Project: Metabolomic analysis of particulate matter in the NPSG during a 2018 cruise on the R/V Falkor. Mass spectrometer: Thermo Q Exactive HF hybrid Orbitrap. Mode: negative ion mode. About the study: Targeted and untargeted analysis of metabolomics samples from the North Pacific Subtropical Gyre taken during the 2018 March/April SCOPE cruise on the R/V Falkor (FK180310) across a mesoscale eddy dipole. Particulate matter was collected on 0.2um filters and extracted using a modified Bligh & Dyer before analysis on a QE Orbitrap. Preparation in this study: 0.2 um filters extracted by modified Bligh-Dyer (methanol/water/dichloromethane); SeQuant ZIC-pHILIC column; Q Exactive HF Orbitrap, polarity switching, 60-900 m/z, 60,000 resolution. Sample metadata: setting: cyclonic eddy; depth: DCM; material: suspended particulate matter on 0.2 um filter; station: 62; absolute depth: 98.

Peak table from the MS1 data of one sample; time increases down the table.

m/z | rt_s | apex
95.979 | 1141 | 9.8e4
146.054 | 1142 | 1.0e5
67.029 | 1143 | 1.8e5
183.067 | 1143 | 9.4e4
61.017 | 1144 | 5.5e5
304.921 | 1144 | 1.5e5
110.035 | 1145 | 4.5e5
99.019 | 1145 | 3.3e5
96.056 | 1145 | 2.4e5
139.050 | 1145 | 2.1e5
94.004 | 1145 | 1.8e5
203.057 | 1145 | 9.4e4
128.034 | 1145 | 9.4e4
72.992 | 1146 | 1.3e5
151.050 | 1146 | 1.1e5
61.027 | 1146 | 2.9e5
96.911 | 1146 | 2.2e5
84.008 | 1146 | 1.5e5
166.054 | 1146 | 9.2e4
188.057 | 1147 | 1.2e5
219.088 | 1147 | 1.0e5
185.082 | 1148 | 1.2e5
292.906 | 1148 | 1.1e5
137.046 | 1148 | 1.1e5
60.975 | 1149 | 1.6e5
259.920 | 1149 | 1.6e5
333.880 | 1149 | 1.3e5
123.019 | 1150 | 1.9e5
61.010 | 1150 | 1.5e5
247.912 | 1150 | 1.4e5
406.858 | 1150 | 1.3e5
191.093 | 1150 | 1.3e5
125.899 | 1151 | 1.1e5
346.872 | 1151 | 8.8e4
492.827 | 1152 | 1.1e5
121.051 | 1154 | 6.5e5
152.046 | 1154 | 2.5e5
178.061 | 1154 | 1.7e5
397.859 | 1154 | 1.6e5
134.071 | 1154 | 1.5e5
